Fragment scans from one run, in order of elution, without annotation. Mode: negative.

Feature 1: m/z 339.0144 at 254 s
241.0417 -> 1000
130.0699 -> 300
59.0183 -> 94
129.0575 -> 56

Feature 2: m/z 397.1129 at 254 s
130.0875 -> 1000
59.0140 -> 52
156.9899 -> 41

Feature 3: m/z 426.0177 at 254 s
130.0859 -> 1000
59.0140 -> 65

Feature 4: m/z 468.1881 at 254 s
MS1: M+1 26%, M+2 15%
130.0859 -> 1000
299.1342 -> 115

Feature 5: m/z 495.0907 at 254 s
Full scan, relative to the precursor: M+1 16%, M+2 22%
130.0875 -> 1000
299.1367 -> 199
228.0623 -> 76

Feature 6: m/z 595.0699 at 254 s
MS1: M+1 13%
130.0875 -> 1000
228.0665 -> 814
299.1318 -> 768
230.0592 -> 315
301.1353 -> 230
241.0352 -> 150
339.0102 -> 116
156.9864 -> 97
300.1364 -> 85
229.0671 -> 65

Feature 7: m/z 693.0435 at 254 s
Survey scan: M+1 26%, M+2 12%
299.1367 -> 1000
228.0623 -> 893
130.0891 -> 465
301.1353 -> 310
156.9916 -> 194
230.0571 -> 177
339.0179 -> 175
300.1388 -> 68
326.0379 -> 61
241.0417 -> 61
397.1176 -> 51

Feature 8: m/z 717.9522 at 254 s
228.0665 -> 1000
156.9899 -> 329
326.0404 -> 220
424.0138 -> 210
130.0843 -> 80
299.1391 -> 78
352.9453 -> 75
254.9657 -> 73

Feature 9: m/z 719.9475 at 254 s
228.0623 -> 1000
156.9881 -> 369
326.0379 -> 186
230.0613 -> 137
426.0096 -> 136
424.0166 -> 127
130.0875 -> 118
328.0453 -> 68
158.9892 -> 62
463.9561 -> 55
352.9400 -> 55
254.9657 -> 54
256.9687 -> 42

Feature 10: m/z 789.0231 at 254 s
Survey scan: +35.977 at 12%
228.0644 -> 1000
299.1318 -> 686
424.0166 -> 299
495.0940 -> 288
326.0430 -> 176
130.0859 -> 159
156.9916 -> 147
397.1035 -> 145
593.0687 -> 46

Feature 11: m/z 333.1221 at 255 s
164.0753 -> 1000
130.0877 -> 727
147.0470 -> 523
103.0547 -> 117
72.0099 -> 93

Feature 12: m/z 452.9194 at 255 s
156.9901 -> 1000
59.0140 -> 960
158.9929 -> 314
130.0893 -> 82

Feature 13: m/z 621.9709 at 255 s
228.0625 -> 1000
156.9901 -> 519
130.0877 -> 310
230.0594 -> 221
158.9893 -> 115
59.0129 -> 98
229.0716 -> 61
326.0408 -> 47

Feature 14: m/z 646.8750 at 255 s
156.9901 -> 1000
254.9682 -> 176
352.9430 -> 122
59.0140 -> 70
228.0668 -> 56

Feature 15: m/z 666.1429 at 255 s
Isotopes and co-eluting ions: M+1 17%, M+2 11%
156.9901 -> 1000
299.1370 -> 998
228.0625 -> 433
301.1307 -> 355
130.0893 -> 317
241.0398 -> 242
254.9637 -> 197
410.0831 -> 165
300.1391 -> 142
339.0054 -> 124
352.9457 -> 93
372.1323 -> 93
230.0594 -> 80

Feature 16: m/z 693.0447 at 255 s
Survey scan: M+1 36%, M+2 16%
228.0646 -> 1000
299.1394 -> 838
130.0861 -> 351
230.0594 -> 254
301.1356 -> 237
339.0106 -> 160
156.9918 -> 133
300.1367 -> 93
229.0694 -> 70

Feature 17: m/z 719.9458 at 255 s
228.0646 -> 1000
156.9901 -> 397
230.0616 -> 273
426.0188 -> 151
326.0484 -> 137
424.0142 -> 133
130.0861 -> 127
299.1370 -> 90
328.0482 -> 83
254.9660 -> 77
352.9510 -> 60
229.0673 -> 57
158.9929 -> 52
354.9389 -> 51

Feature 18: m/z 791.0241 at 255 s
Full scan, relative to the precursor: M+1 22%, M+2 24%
228.0668 -> 1000
299.1370 -> 452
156.9936 -> 212
495.0883 -> 199
230.0594 -> 198
424.0171 -> 172
326.0382 -> 157
130.0877 -> 156
426.0188 -> 149
497.1038 -> 149
328.0406 -> 117
301.1307 -> 112
397.1152 -> 83
339.0054 -> 77
436.9846 -> 62
229.0694 -> 46
534.9766 -> 41
463.9505 -> 40

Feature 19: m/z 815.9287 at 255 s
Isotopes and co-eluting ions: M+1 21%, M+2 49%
228.0625 -> 1000
424.0171 -> 822
156.9901 -> 332
326.0382 -> 289
521.9881 -> 251
352.9483 -> 241
130.0909 -> 102
254.9682 -> 95
450.9259 -> 77
299.1394 -> 52
229.0652 -> 40

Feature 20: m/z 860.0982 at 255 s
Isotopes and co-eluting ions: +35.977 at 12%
299.1394 -> 1000
228.0646 -> 862
424.0200 -> 557
495.0914 -> 508
326.0433 -> 410
566.1635 -> 306
352.9457 -> 253
397.1152 -> 222
156.9901 -> 218
593.0590 -> 152
130.0909 -> 140
664.1448 -> 124
468.1822 -> 94
521.9913 -> 75
254.9749 -> 68
254.9615 -> 50
450.9200 -> 50
593.1035 -> 50

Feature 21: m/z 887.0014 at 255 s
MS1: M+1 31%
495.0851 -> 1000
228.0625 -> 704
424.0142 -> 653
299.1418 -> 611
593.0727 -> 506
521.9913 -> 447
397.1180 -> 284
326.0408 -> 205
156.9918 -> 139
130.0861 -> 115
566.1735 -> 94
691.0529 -> 93
594.0689 -> 57
352.9377 -> 50

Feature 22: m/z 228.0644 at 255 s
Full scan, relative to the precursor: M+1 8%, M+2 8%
130.0893 -> 1000

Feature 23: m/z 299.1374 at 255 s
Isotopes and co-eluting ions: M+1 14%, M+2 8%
130.0877 -> 1000

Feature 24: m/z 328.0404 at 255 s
130.0877 -> 1000

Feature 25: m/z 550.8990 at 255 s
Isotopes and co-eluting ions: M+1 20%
156.9918 -> 1000
59.0140 -> 223
158.9876 -> 218

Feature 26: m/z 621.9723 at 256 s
228.0625 -> 1000
156.9918 -> 542
130.0877 -> 385
230.0616 -> 211
158.9911 -> 163
326.0382 -> 48
229.0694 -> 44

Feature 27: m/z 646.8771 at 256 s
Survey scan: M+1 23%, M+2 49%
156.9901 -> 1000
254.9705 -> 115
352.9457 -> 94

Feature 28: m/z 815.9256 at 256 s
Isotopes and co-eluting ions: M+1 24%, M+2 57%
424.0171 -> 1000
228.0625 -> 780
156.9918 -> 514
521.9913 -> 372
326.0484 -> 271
352.9430 -> 251
254.9705 -> 126
450.9200 -> 80
130.0877 -> 70

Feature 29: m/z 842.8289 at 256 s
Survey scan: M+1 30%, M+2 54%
352.9457 -> 1000
450.9170 -> 698
156.9901 -> 583
254.9660 -> 208
424.0200 -> 194
228.0646 -> 188
548.8915 -> 112
326.0433 -> 63
59.0162 -> 46

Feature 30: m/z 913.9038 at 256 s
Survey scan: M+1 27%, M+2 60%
521.9913 -> 1000
424.0113 -> 973
228.0646 -> 512
352.9430 -> 510
450.9229 -> 296
326.0357 -> 292
156.9883 -> 290
619.9802 -> 247
254.9705 -> 96
548.9047 -> 51

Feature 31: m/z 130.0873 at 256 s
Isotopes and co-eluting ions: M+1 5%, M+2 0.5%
45.0004 -> 1000
66.0344 -> 667
72.0135 -> 667
82.0685 -> 667
88.0442 -> 667
59.0140 -> 333
68.0512 -> 333
113.0604 -> 333

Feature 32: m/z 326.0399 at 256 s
130.0861 -> 1000
59.0140 -> 56

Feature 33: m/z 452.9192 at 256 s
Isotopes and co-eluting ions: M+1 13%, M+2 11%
156.9901 -> 1000
59.0140 -> 797
158.9876 -> 273
130.0877 -> 246

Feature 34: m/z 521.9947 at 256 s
130.0877 -> 1000
228.0647 -> 720
156.9901 -> 285
59.0140 -> 89

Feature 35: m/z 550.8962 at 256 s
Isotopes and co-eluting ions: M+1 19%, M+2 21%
156.9901 -> 1000
59.0140 -> 160
158.9876 -> 138

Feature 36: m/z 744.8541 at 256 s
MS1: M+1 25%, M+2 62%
156.9919 -> 1000
352.9432 -> 769
254.9638 -> 250
450.9232 -> 123

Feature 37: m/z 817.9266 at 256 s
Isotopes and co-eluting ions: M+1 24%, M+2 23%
156.9884 -> 1000
228.0605 -> 797
352.9406 -> 639
424.0115 -> 530
326.0359 -> 417
426.0103 -> 404
254.9638 -> 329
523.9935 -> 266
450.9142 -> 175
521.9852 -> 170
130.0861 -> 150
354.9444 -> 144
230.0638 -> 130
328.0382 -> 101
561.9189 -> 97
452.9126 -> 59
426.8779 -> 46
463.9416 -> 41

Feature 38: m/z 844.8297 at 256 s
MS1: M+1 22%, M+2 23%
156.9919 -> 1000
352.9485 -> 904
452.9245 -> 585
450.9232 -> 526
354.9444 -> 505
254.9706 -> 303
550.8885 -> 142
228.0626 -> 118
548.8918 -> 113
158.9894 -> 97
256.9646 -> 96
424.0173 -> 89
426.0103 -> 77
490.8580 -> 65
424.0346 -> 44
353.9444 -> 40

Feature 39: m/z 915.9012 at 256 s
424.0144 -> 1000
426.0161 -> 948
228.0647 -> 866
352.9432 -> 849
521.9883 -> 802
523.9903 -> 685
156.9936 -> 618
452.9156 -> 600
326.0435 -> 427
450.9202 -> 425
354.9391 -> 348
621.9763 -> 321
254.9728 -> 186
426.8808 -> 175
619.9595 -> 167
522.9872 -> 124
619.9874 -> 123
130.0861 -> 114

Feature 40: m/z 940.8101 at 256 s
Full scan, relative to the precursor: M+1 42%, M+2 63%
450.9202 -> 1000
352.9458 -> 784
548.9017 -> 484
156.9919 -> 316
646.8736 -> 202
254.9683 -> 113
228.0669 -> 50
426.0132 -> 41

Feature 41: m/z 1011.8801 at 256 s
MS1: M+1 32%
521.9883 -> 1000
619.9700 -> 884
717.9535 -> 676
424.0144 -> 634
450.9172 -> 597
352.9406 -> 550
548.8984 -> 465
156.9919 -> 235
254.9706 -> 163
228.0711 -> 146
815.9223 -> 135
646.8807 -> 135
646.8486 -> 111
326.0359 -> 87
130.0861 -> 41
523.0033 -> 41
620.9815 -> 41

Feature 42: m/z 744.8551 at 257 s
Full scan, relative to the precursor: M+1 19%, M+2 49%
156.9901 -> 1000
352.9432 -> 952
254.9683 -> 299
450.9261 -> 138

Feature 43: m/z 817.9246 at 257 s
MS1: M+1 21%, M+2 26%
228.0626 -> 1000
156.9901 -> 921
424.0144 -> 653
352.9432 -> 597
426.0190 -> 538
254.9683 -> 361
354.9417 -> 283
230.0617 -> 259
521.9916 -> 237
523.9903 -> 204
326.0333 -> 195
328.0357 -> 157
450.9172 -> 151
130.0877 -> 129
158.9912 -> 106
328.8964 -> 98
256.9601 -> 87
452.9126 -> 87

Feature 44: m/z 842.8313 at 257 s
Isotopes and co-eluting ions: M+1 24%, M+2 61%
352.9458 -> 1000
450.9202 -> 567
156.9901 -> 462
254.9661 -> 167
548.8951 -> 81

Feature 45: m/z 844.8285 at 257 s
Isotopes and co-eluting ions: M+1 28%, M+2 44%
352.9432 -> 1000
354.9417 -> 653
156.9901 -> 550
450.9202 -> 424
452.9245 -> 328
254.9661 -> 248
550.8951 -> 95
548.8984 -> 78
158.9894 -> 74
256.9736 -> 67
59.0151 -> 49

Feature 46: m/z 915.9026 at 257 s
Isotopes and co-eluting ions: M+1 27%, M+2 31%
352.9432 -> 1000
424.0202 -> 996
523.9935 -> 809
156.9884 -> 730
426.0132 -> 666
521.9916 -> 661
228.0647 -> 636
450.9202 -> 516
354.9444 -> 478
452.9156 -> 428
621.9693 -> 364
254.9683 -> 285
326.0435 -> 260
426.8750 -> 155
524.8527 -> 144
550.8918 -> 142
659.8934 -> 132
619.9664 -> 128

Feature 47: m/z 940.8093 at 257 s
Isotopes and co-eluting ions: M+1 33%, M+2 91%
450.9142 -> 1000
352.9458 -> 767
548.9017 -> 494
156.9919 -> 220
646.8843 -> 155
254.9683 -> 146
59.0151 -> 42

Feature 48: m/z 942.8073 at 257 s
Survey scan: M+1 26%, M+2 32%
352.9432 -> 1000
450.9291 -> 937
452.9185 -> 554
548.8951 -> 478
550.8951 -> 469
354.9417 -> 383
156.9884 -> 359
254.9661 -> 191
648.8693 -> 161
646.8736 -> 127
451.9293 -> 53
588.8408 -> 47

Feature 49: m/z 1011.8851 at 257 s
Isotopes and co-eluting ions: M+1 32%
521.9980 -> 1000
619.9595 -> 765
717.9535 -> 702
424.0144 -> 679
450.9261 -> 676
352.9458 -> 634
548.9050 -> 406
156.9954 -> 263
815.9384 -> 133
228.0711 -> 132
254.9751 -> 111
646.8665 -> 91
326.0384 -> 81
354.9444 -> 71
452.9036 -> 69
550.8885 -> 69
522.9905 -> 55
718.9704 -> 55

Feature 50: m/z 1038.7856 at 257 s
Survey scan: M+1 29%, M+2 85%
450.9172 -> 1000
646.8771 -> 960
548.8918 -> 914
352.9458 -> 650
744.8457 -> 317
521.9948 -> 131
842.8478 -> 126
156.9919 -> 124
254.9661 -> 90
842.8234 -> 72
619.9874 -> 56
647.8782 -> 52
424.0202 -> 49
451.9143 -> 41
451.9382 -> 41

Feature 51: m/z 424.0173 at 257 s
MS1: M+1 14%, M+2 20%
130.0877 -> 1000
59.0151 -> 72
228.0647 -> 53
156.9936 -> 42

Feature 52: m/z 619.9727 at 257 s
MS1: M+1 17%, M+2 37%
228.0625 -> 1000
130.0877 -> 432
156.9901 -> 308
326.0408 -> 50

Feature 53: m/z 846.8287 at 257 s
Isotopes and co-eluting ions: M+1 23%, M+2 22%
228.0668 -> 1000
156.9901 -> 729
354.9442 -> 485
352.9431 -> 436
452.9244 -> 325
130.0877 -> 210
450.9260 -> 177
454.9062 -> 135
254.9637 -> 130
356.9404 -> 115
158.9894 -> 104
256.9645 -> 73
326.0357 -> 64
550.8950 -> 62
590.8267 -> 53
552.8987 -> 43

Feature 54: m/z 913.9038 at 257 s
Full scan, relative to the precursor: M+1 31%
424.0143 -> 1000
521.9914 -> 766
228.0625 -> 378
352.9431 -> 354
619.9662 -> 327
156.9918 -> 300
450.9170 -> 260
326.0408 -> 186
254.9660 -> 94
354.9442 -> 62
548.8982 -> 58
717.9420 -> 53

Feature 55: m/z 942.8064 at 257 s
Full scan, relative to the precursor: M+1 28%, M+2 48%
352.9431 -> 1000
450.9260 -> 860
452.9154 -> 705
550.9016 -> 644
354.9416 -> 604
156.9901 -> 507
548.8982 -> 454
254.9705 -> 197
648.8691 -> 197
646.8770 -> 174
451.9231 -> 134
424.0085 -> 132
228.0668 -> 82
522.0010 -> 78
588.8303 -> 65
686.8006 -> 54
158.9929 -> 45
326.0408 -> 45

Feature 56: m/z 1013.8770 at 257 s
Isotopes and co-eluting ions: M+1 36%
521.9882 -> 1000
352.9457 -> 754
548.8949 -> 751
450.9260 -> 739
621.9761 -> 689
523.9901 -> 644
424.0229 -> 596
619.9697 -> 546
452.9244 -> 537
719.9501 -> 442
550.9081 -> 393
354.9442 -> 344
717.9457 -> 341
228.0647 -> 301
426.0217 -> 292
156.9883 -> 273
548.9212 -> 174
254.9682 -> 167

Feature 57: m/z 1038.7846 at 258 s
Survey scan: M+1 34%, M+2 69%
450.9200 -> 1000
548.8982 -> 999
646.8734 -> 919
352.9404 -> 499
744.8570 -> 275
156.9918 -> 139
842.8394 -> 100
647.8815 -> 84
254.9682 -> 60

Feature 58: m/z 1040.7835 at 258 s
450.9200 -> 1000
548.9047 -> 896
352.9457 -> 734
648.8798 -> 728
646.8734 -> 597
550.9016 -> 536
452.9154 -> 518
746.8486 -> 323
156.9865 -> 221
354.9469 -> 193
744.8493 -> 167
254.9660 -> 90
451.9261 -> 57
647.8636 -> 57
649.8716 -> 57
784.7778 -> 57
844.8354 -> 57
353.9469 -> 46

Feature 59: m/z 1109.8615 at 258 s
717.9457 -> 1000
619.9592 -> 545
522.0010 -> 521
450.9200 -> 473
646.8734 -> 374
352.9404 -> 340
548.8916 -> 318
815.9139 -> 306
424.0114 -> 301
913.8951 -> 183
452.9214 -> 172
744.8762 -> 152
744.8531 -> 142
156.9918 -> 98
648.8691 -> 93
620.9708 -> 83
549.9027 -> 66
550.8851 -> 66

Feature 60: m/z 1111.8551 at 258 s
719.9426 -> 1000
521.9946 -> 978
717.9420 -> 968
424.0114 -> 629
817.9180 -> 618
619.9662 -> 605
621.9831 -> 586
352.9431 -> 491
450.9141 -> 393
523.9933 -> 375
818.7742 -> 362
815.9300 -> 329
646.8876 -> 301
156.9883 -> 256
720.8024 -> 256
424.0287 -> 255
548.8949 -> 255
426.0246 -> 205

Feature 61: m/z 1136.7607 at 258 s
646.8805 -> 1000
744.8455 -> 634
548.8982 -> 592
450.9141 -> 404
842.8271 -> 319
352.9431 -> 228
940.8007 -> 77
156.9953 -> 47
647.8815 -> 47
719.9501 -> 47
843.8310 -> 47

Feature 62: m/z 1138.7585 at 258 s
646.8770 -> 1000
744.8570 -> 569
746.8448 -> 554
548.9015 -> 524
648.8655 -> 494
550.8983 -> 401
450.9260 -> 386
844.8190 -> 294
452.9274 -> 226
352.9431 -> 205
842.8312 -> 183
647.8744 -> 112
942.8058 -> 109
156.9953 -> 106
354.9389 -> 102
940.8093 -> 57
451.9231 -> 43
649.8788 -> 43

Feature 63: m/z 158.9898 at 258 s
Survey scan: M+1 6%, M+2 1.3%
59.0183 -> 1000
61.0202 -> 66

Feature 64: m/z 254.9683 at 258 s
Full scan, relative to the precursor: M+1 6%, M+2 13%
59.0140 -> 1000

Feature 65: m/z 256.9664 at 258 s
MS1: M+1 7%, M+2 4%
59.0130 -> 1000

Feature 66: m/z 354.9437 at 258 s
59.0140 -> 1000
156.9918 -> 73

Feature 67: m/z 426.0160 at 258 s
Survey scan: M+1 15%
130.0877 -> 1000
59.0151 -> 221
156.9883 -> 105
132.0939 -> 43

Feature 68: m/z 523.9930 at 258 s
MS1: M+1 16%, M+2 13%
130.0861 -> 1000
228.0668 -> 567
156.9901 -> 182
230.0573 -> 182
59.0140 -> 130
132.9447 -> 115
158.9911 -> 54

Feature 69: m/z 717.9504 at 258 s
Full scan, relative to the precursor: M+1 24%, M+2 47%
228.0647 -> 1000
156.9883 -> 321
424.0172 -> 208
326.0383 -> 185
130.0861 -> 103
352.9457 -> 77
254.9660 -> 50

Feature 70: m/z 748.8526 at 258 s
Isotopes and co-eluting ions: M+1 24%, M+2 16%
156.9883 -> 1000
228.0647 -> 607
354.9469 -> 595
352.9457 -> 494
158.9911 -> 313
254.9637 -> 279
356.9404 -> 190
326.0383 -> 155
256.9645 -> 150
130.0909 -> 147
424.0114 -> 134
492.8554 -> 82
454.9242 -> 67
394.8699 -> 66
452.9184 -> 63
59.0173 -> 47
450.9141 -> 44

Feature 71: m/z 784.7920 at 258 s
490.8547 -> 1000
392.8816 -> 754
156.9901 -> 246
588.8269 -> 213
354.9363 -> 68
158.9911 -> 60
352.9325 -> 60
254.9682 -> 48
256.9623 -> 48
294.9040 -> 48

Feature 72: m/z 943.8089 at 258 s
352.9457 -> 1000
452.9214 -> 924
450.9170 -> 901
451.9142 -> 776
156.9901 -> 609
453.9237 -> 549
354.9389 -> 517
550.8950 -> 505
549.9027 -> 457
588.8235 -> 435
551.8980 -> 349
490.8547 -> 344
648.8798 -> 249
355.9430 -> 216
353.9390 -> 206
254.9682 -> 198
548.8850 -> 197
392.8788 -> 158

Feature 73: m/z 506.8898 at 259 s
156.9953 -> 1000
130.0877 -> 500
213.1036 -> 500
59.0140 -> 250
213.0523 -> 250
240.8544 -> 250
240.9700 -> 250
241.0442 -> 250
242.1012 -> 250
243.2394 -> 250
243.8951 -> 250
244.2068 -> 250
244.7451 -> 250
409.1815 -> 250

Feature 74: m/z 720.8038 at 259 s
228.0646 -> 1000
328.8962 -> 399
156.9883 -> 380
132.9447 -> 234
229.0652 -> 195
230.0637 -> 180
130.0909 -> 110
326.0458 -> 99
426.8719 -> 84
158.9911 -> 57
254.9637 -> 57
327.0462 -> 57
425.0245 -> 57
427.0112 -> 57
157.9916 -> 46
230.9255 -> 46
328.0406 -> 46
352.9509 -> 46

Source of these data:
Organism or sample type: Homo sapiens
Mass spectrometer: ABI Sciex 6600 TripleTOF
Preparation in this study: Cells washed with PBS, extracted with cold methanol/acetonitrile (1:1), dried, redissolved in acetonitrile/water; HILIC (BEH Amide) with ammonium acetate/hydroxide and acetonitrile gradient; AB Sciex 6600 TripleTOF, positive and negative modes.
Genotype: wild type
Material: Cultured cells
Strain: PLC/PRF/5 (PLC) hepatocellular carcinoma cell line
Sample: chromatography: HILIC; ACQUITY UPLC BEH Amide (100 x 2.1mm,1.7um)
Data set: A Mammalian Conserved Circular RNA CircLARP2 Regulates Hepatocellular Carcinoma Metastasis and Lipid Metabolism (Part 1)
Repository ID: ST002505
